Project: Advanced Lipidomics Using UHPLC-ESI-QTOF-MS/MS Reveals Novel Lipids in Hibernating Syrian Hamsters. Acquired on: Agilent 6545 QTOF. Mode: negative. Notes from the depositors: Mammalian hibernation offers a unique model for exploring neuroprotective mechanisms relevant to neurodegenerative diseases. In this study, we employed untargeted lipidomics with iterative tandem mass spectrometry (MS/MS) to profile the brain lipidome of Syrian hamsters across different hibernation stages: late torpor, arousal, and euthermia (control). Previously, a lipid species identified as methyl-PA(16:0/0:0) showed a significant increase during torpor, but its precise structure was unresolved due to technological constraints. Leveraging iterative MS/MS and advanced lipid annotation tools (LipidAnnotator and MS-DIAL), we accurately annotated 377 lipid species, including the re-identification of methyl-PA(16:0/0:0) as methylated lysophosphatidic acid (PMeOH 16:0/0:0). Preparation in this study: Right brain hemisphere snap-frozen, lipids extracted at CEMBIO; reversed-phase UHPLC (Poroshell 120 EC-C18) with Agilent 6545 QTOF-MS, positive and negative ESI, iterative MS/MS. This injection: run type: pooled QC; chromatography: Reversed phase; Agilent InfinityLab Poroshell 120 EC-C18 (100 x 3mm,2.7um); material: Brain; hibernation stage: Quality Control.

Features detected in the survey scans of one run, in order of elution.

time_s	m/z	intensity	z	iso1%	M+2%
551	906.631	8.0e2	-	-	-
551	768.598	4.0e3	-	-	-
551	687.544	9.8e2	1	52	-
551	801.563	7.9e2	-	-	-
552	869.611	2.5e3	-	-	-
552	648.285	9.8e2	-	-	-
552	938.532	9.6e2	1	64	-
552	915.455	8.0e2	1	50	-
552	912.533	4.9e3	1	56	-
552	628.550	1.6e3	1	51	-
552	804.574	1.3e3	1	58	54
552	833.518	1.1e3	-	-	-
552	1076.539	7.6e2	-	-	-
553	396.392	2.7e3	1	18	-
553	888.622	2.5e3	1	57	-
553	856.528	2.3e3	-	-	-
553	769.602	2.1e3	-	-	-
553	151.995	1.4e3	-	-	-
553	828.619	1.2e3	1	59	-
553	761.531	1.0e3	-	-	-
553	149.978	8.5e2	-	-	-
553	854.615	8.4e2	-	-	-
553	102.974	8.1e2	-	-	-
553	832.591	7.9e2	-	-	-
553	697.516	2.3e3	-	-	-
553	974.533	1.2e3	-	-	-
554	892.529	2.5e3	1	53	-
554	950.609	1.2e3	1	55	33
554	760.527	2.3e3	-	-	-
555	811.528	3.3e3	-	-	-
555	812.603	4.8e3	1	59	-
555	841.583	1.9e3	-	-	-
555	975.536	7.6e2	-	-	-
556	974.609	4.1e3	1	61	25
556	811.606	1.4e3	-	-	-
556	1476.121	8.1e2	1	89	50
556	870.613	8.1e2	-	-	-
556	1056.611	1.4e3	1	61	-
557	840.579	3.5e3	-	-	-
557	1508.103	1.0e3	1	91	58
557	877.552	9.0e2	-	-	-
557	772.589	9.0e2	1	50	-
557	1552.150	9.0e2	-	-	-
557	1570.101	8.5e2	-	-	-
557	806.528	7.7e2	-	-	-
558	1549.122	7.7e2	-	-	-
559	764.564	2.3e3	1	42	-
559	726.534	1.2e3	-	-	-
559	1312.053	9.0e2	-	-	-
559	854.726	1.0e3	1	70	-
560	627.522	2.9e3	-	-	-
560	582.525	1.4e3	-	-	-
560	590.512	1.2e3	-	-	-
560	741.525	8.9e2	-	-	-
560	647.539	3.5e3	-	-	-
560	673.497	8.0e2	-	-	-
561	646.552	1.3e3	-	-	-
561	1313.057	8.4e2	-	-	-
562	608.524	3.7e3	1	46	14
562	740.522	1.9e3	-	-	-
562	840.710	1.3e3	1	51	-
562	985.599	7.9e2	-	-	-
563	1661.172	3.1e3	-	-	-
563	846.790	1.4e3	1	64	-
563	628.530	1.2e3	-	-	-
563	690.506	1.8e3	1	43	-
563	1663.173	7.5e2	1	47	-
564	774.543	4.6e3	1	53	-
564	843.588	1.8e3	-	-	-
564	858.548	1.5e3	-	-	-
564	798.580	9.9e2	1	60	-
564	1548.119	8.0e2	-	-	-
564	1660.169	3.1e3	-	-	-
564	1581.173	1.8e3	1	37	-
565	621.472	5.4e3	-	-	-
565	1662.175	2.0e3	-	-	-
565	772.527	1.4e3	-	-	-
565	123.968	1.1e3	-	-	-
565	794.549	2.9e3	-	-	-
565	744.554	1.9e3	1	49	18
565	796.547	1.2e3	-	-	-
566	903.596	2.0e3	1	28	-
566	822.569	1.7e3	1	29	-
566	755.483	2.6e3	-	-	-
566	904.576	8.2e2	-	-	-
567	916.569	1.3e3	-	-	-
567	918.617	8.1e2	1	66	-
567	859.551	8.3e2	-	-	-
568	795.551	1.6e3	-	-	-
568	876.549	1.4e3	-	-	-
568	521.367	1.2e3	-	-	-
568	925.591	9.7e2	-	-	-
569	1064.599	5.2e3	1	57	-
569	922.575	1.6e3	1	64	-
569	882.546	8.1e2	1	57	-
570	756.486	1.3e3	1	33	-
570	837.486	1.1e3	1	48	-
571	848.540	2.0e3	1	45	25
571	859.468	1.8e3	1	52	-
571	751.546	1.7e3	1	30	-
